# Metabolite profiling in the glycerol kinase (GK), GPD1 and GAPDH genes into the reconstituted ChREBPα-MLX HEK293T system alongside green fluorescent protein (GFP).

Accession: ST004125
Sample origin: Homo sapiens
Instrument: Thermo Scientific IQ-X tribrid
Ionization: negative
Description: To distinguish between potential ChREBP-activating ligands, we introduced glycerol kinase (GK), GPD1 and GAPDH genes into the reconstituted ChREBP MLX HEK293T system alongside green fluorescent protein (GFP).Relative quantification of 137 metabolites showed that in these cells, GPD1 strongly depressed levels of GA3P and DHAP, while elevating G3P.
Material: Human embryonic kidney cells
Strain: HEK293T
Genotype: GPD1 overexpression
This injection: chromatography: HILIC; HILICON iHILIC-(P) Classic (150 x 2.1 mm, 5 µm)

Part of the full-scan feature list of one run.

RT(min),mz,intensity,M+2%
6.24,173.082,2.7e4,-
6.24,203.092,2.7e4,-
6.24,241.029,2.7e4,-
6.24,170.833,2.4e4,-
6.24,700.189,2.3e4,-
6.24,204.056,2.0e4,-
6.24,360.011,2.0e4,-
6.24,243.088,1.9e4,-
6.24,122.025,1.8e4,-
6.24,96.977,1.7e4,-
6.24,219.087,1.5e4,-
6.24,170.046,1.5e4,-
6.24,126.020,1.5e4,-
6.26,282.033,8.3e4,-
6.26,322.083,6.0e4,-
6.26,144.066,5.9e4,-
6.26,132.946,4.9e4,-
6.26,321.004,4.6e4,-
6.26,150.023,3.3e4,-
6.26,130.889,3.3e4,-
6.26,197.093,2.8e4,-
6.26,195.976,2.6e4,-
6.26,144.970,2.4e4,-
6.26,201.124,2.4e4,-
6.26,117.056,2.3e4,-
6.26,89.032,2.2e4,-
6.26,113.989,2.1e4,-
6.26,110.025,2.0e4,-
6.26,169.062,1.7e4,-
6.26,287.911,1.7e4,-
6.26,74.940,1.6e4,-
6.29,222.044,2.0e5,-
6.29,171.077,1.9e5,-
6.29,88.040,9.6e4,-
6.29,84.045,6.9e4,-
6.29,78.959,6.4e4,-
6.29,232.925,5.5e4,-
6.29,376.118,2.8e4,-
6.29,268.901,1.5e4,-
6.31,145.062,1.5e5,-
